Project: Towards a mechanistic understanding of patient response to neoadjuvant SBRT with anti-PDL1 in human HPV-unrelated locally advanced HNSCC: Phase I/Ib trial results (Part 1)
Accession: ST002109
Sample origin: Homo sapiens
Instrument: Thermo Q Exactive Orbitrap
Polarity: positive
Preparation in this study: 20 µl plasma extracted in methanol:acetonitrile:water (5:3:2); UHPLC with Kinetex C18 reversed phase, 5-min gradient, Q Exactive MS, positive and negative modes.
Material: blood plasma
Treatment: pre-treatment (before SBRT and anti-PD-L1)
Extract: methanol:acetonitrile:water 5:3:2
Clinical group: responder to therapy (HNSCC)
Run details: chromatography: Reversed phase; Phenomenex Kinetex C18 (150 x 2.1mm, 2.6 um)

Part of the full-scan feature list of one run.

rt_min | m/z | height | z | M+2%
1.97 | 832.583 | 1.0e5 | - | -
1.97 | 227.200 | 9.7e4 | - | -
1.97 | 224.164 | 9.4e4 | - | -
1.97 | 484.290 | 9.1e4 | - | -
1.97 | 329.270 | 9.0e4 | 2 | -
1.97 | 816.574 | 9.0e4 | - | -
1.97 | 98.080 | 8.0e4 | - | -
1.97 | 296.146 | 6.2e4 | - | -
1.97 | 717.588 | 6.1e4 | - | -
1.97 | 677.550 | 6.0e4 | - | -
1.97 | 290.269 | 5.6e4 | - | -
1.97 | 240.180 | 5.4e4 | - | -
1.97 | 830.566 | 5.3e4 | - | -
1.97 | 834.591 | 5.2e4 | - | -
1.97 | 195.993 | 5.1e4 | - | -
1.97 | 754.535 | 5.1e4 | - | -
1.97 | 166.026 | 4.9e4 | - | -
1.97 | 798.562 | 4.8e4 | - | -
1.97 | 724.526 | 4.8e4 | - | -
1.97 | 657.226 | 4.7e4 | - | -
1.97 | 89.507 | 4.3e4 | - | -
1.97 | 155.143 | 4.3e4 | - | -
1.97 | 256.263 | 4.1e4 | - | -
1.97 | 199.169 | 3.9e4 | - | -
1.97 | 127.050 | 3.9e4 | - | -
1.97 | 814.626 | 3.7e4 | - | -
1.97 | 215.164 | 3.5e4 | - | -
1.97 | 81.071 | 3.3e4 | - | -
1.98 | 768.552 | 1.2e5 | - | -
1.98 | 214.180 | 1.2e5 | - | -
1.98 | 227.164 | 9.9e4 | - | -
1.98 | 133.101 | 9.3e4 | - | -
1.98 | 209.153 | 7.2e4 | - | -
1.98 | 272.258 | 6.1e4 | - | -
1.98 | 503.295 | 6.1e4 | - | -
1.98 | 281.247 | 6.1e4 | - | -
1.98 | 207.138 | 5.2e4 | - | -
1.98 | 183.102 | 3.3e4 | - | -
1.98 | 81.018 | 3.3e4 | - | -
1.98 | 196.017 | 3.0e4 | - | -
1.99 | 750.541 | 2.6e4 | - | -
1.99 | 221.153 | 2.5e4 | - | -
1.99 | 755.540 | 2.1e4 | - | -
1.99 | 365.159 | 2.9e5 | 1 | -
1.99 | 277.128 | 9.9e4 | - | -
1.99 | 295.226 | 7.4e4 | - | -
1.99 | 322.186 | 6.8e4 | - | -
1.99 | 203.091 | 4.7e4 | - | -
1.99 | 162.076 | 3.6e4 | - | -
1.99 | 802.593 | 2.3e4 | - | -
1.99 | 143.107 | 2.2e4 | - | -
1.99 | 128.042 | 1.9e4 | - | -
2.00 | 331.247 | 6.4e4 | - | -
2.00 | 242.284 | 3.9e4 | - | -
2.00 | 313.237 | 3.3e4 | - | -
2.00 | 221.117 | 4.1e4 | - | -
2.00 | 190.050 | 3.3e4 | - | -
2.00 | 423.288 | 3.2e4 | - | -
2.01 | 344.279 | 7.2e4 | - | -
2.01 | 180.138 | 4.3e4 | - | -
2.02 | 212.020 | 1.5e5 | - | -
2.02 | 146.117 | 6.1e4 | - | -
2.02 | 268.154 | 4.9e4 | - | -
2.02 | 108.081 | 4.5e4 | - | -
2.02 | 94.066 | 3.8e4 | - | -
2.02 | 727.573 | 3.1e4 | - | -
2.02 | 139.075 | 2.7e4 | - | -
2.02 | 112.051 | 2.6e4 | - | -
2.02 | 181.159 | 2.3e4 | - | -
2.02 | 797.623 | 2.2e4 | - | -
2.02 | 146.053 | 1.9e4 | - | -
2.02 | 230.248 | 2.2e5 | 1 | -
2.02 | 163.075 | 7.5e4 | - | -
2.02 | 328.190 | 4.9e4 | - | -
2.02 | 322.143 | 4.3e4 | - | -
2.02 | 639.337 | 4.2e4 | - | -
2.02 | 804.550 | 3.8e4 | - | -
2.02 | 197.165 | 3.6e4 | - | -
2.02 | 214.253 | 3.4e4 | - | -
2.02 | 390.112 | 1.8e4 | - | -
2.02 | 852.594 | 1.7e4 | - | -
2.03 | 546.356 | 2.9e5 | 1 | -
2.03 | 83.040 | 1.2e5 | - | -
2.03 | 254.248 | 1.1e5 | 1 | -
2.03 | 82.639 | 1.0e5 | - | -
2.03 | 342.277 | 9.2e4 | - | -
2.03 | 770.565 | 5.8e4 | 1 | -
2.03 | 83.488 | 5.0e4 | - | -
2.03 | 798.597 | 4.1e4 | - | -
2.03 | 239.127 | 3.3e4 | - | -
2.03 | 184.985 | 3.2e4 | - | -
2.03 | 478.329 | 3.1e4 | - | -
2.03 | 856.568 | 2.6e4 | - | -
2.03 | 322.259 | 2.3e4 | - | -
2.03 | 149.133 | 2.2e4 | - | -
2.03 | 304.300 | 2.0e4 | - | -
2.03 | 716.522 | 2.0e4 | - | -
2.03 | 355.263 | 2.4e5 | 1 | -
2.03 | 454.292 | 2.1e5 | 1 | -
2.03 | 224.062 | 1.4e5 | - | -
2.03 | 810.593 | 1.3e5 | - | -
2.03 | 264.090 | 1.1e5 | - | -
2.03 | 254.175 | 8.6e4 | - | -
2.03 | 391.284 | 8.3e4 | - | -
2.03 | 191.164 | 7.6e4 | - | -
2.03 | 211.169 | 6.3e4 | - | -
2.03 | 233.111 | 6.1e4 | - | -
2.03 | 273.253 | 5.8e4 | - | -
2.03 | 219.138 | 5.5e4 | - | -
2.03 | 193.159 | 4.6e4 | - | -
2.03 | 229.180 | 4.1e4 | - | -
2.03 | 250.178 | 3.8e4 | - | -
2.03 | 248.059 | 3.0e4 | - | -
2.03 | 136.022 | 2.9e4 | - | -
2.03 | 773.552 | 2.6e4 | - | -
2.03 | 740.520 | 2.5e4 | - | -
2.03 | 136.112 | 2.1e4 | - | -
2.03 | 338.341 | 2.1e4 | - | -
2.03 | 622.407 | 2.1e4 | - | -
2.03 | 767.576 | 2.0e4 | - | -
2.03 | 483.327 | 2.0e4 | - | -
2.03 | 358.294 | 1.9e4 | - | -
2.03 | 354.318 | 1.8e4 | - | -
2.03 | 281.165 | 1.6e4 | - | -
2.04 | 163.112 | 9.2e4 | - | -
2.04 | 109.065 | 5.5e4 | - | -
2.04 | 175.148 | 3.7e4 | - | -
2.04 | 207.032 | 3.2e4 | - | -
2.04 | 105.111 | 2.9e4 | - | -
2.04 | 776.576 | 1.7e4 | - | -
2.04 | 387.180 | 4.5e4 | - | -
2.05 | 432.310 | 2.8e5 | 1 | -
2.05 | 478.292 | 1.2e5 | 1 | -
2.05 | 591.317 | 1.2e5 | 1 | -
2.05 | 414.300 | 1.2e5 | 1 | -
2.05 | 370.295 | 7.7e4 | - | -
2.05 | 141.070 | 7.4e4 | - | -
2.05 | 467.347 | 7.1e4 | - | -
2.05 | 268.263 | 6.8e4 | 1 | 28
2.05 | 177.164 | 5.3e4 | - | -
2.05 | 156.042 | 4.7e4 | - | -
2.05 | 195.174 | 3.8e4 | - | -
2.05 | 404.206 | 3.5e4 | - | -
2.06 | 269.258 | 1.2e5 | 1 | -
2.06 | 593.333 | 4.9e4 | 1 | -
2.06 | 595.348 | 4.3e4 | - | -
2.06 | 192.138 | 4.0e4 | - | -
2.06 | 209.117 | 3.9e4 | - | -
2.06 | 472.303 | 2.3e4 | - | -
2.06 | 753.561 | 1.3e4 | - | -
2.06 | 251.127 | 1.3e5 | 1 | -
2.06 | 302.305 | 3.8e4 | - | -
2.06 | 775.567 | 1.5e4 | - | -
2.06 | 167.154 | 9.0e3 | - | -
2.07 | 225.148 | 1.9e4 | - | -
2.07 | 258.279 | 1.2e4 | - | -
2.07 | 725.529 | 9.8e3 | - | -
2.07 | 468.308 | 9.5e3 | - | -
2.08 | 720.586 | 9.1e3 | - | -
2.09 | 329.005 | 5.5e4 | - | -
2.09 | 90.977 | 2.5e4 | - | -
2.10 | 502.292 | 2.9e5 | 1 | 4
2.10 | 393.285 | 1.1e5 | 1 | -
2.10 | 421.317 | 7.9e4 | - | -
2.10 | 387.192 | 6.8e4 | - | -
2.10 | 225.196 | 6.1e4 | 1 | 14
2.10 | 376.259 | 5.8e4 | - | -
2.10 | 305.222 | 5.7e4 | - | -
2.10 | 283.238 | 4.1e4 | - | -
2.10 | 177.055 | 3.8e4 | - | -
2.10 | 282.279 | 3.7e4 | - | -
2.10 | 270.315 | 2.0e4 | - | -
2.10 | 449.348 | 1.9e4 | - | -
2.10 | 223.096 | 1.7e4 | - | -
2.10 | 120.081 | 1.7e4 | - | -
2.10 | 129.139 | 1.7e4 | - | -
2.10 | 194.154 | 1.5e4 | - | -
2.10 | 122.925 | 1.5e4 | - | -
2.10 | 831.570 | 1.3e4 | - | -
2.10 | 783.633 | 1.3e4 | - | -
2.10 | 809.650 | 1.2e4 | - | -
2.10 | 145.985 | 9.5e3 | - | -
2.10 | 166.026 | 9.2e3 | - | -
2.10 | 792.553 | 9.1e3 | - | -
2.10 | 536.165 | 7.9e3 | - | -
2.10 | 119.086 | 7.0e4 | - | -
2.10 | 453.167 | 5.1e4 | - | -
2.10 | 488.300 | 1.9e4 | - | -
2.10 | 300.289 | 1.9e4 | - | -
2.10 | 524.274 | 9.9e3 | - | -
2.11 | 295.190 | 2.6e4 | - | -
2.12 | 286.143 | 4.1e4 | - | -
2.12 | 172.169 | 2.0e4 | - | -
2.12 | 422.325 | 1.9e4 | - | -
2.12 | 386.232 | 1.4e4 | - | -
2.12 | 299.149 | 7.7e3 | - | -
2.14 | 372.310 | 1.8e4 | - | -
2.14 | 304.299 | 6.9e4 | 1 | -
2.14 | 179.106 | 7.0e3 | - | -
2.14 | 723.540 | 4.7e3 | - | -
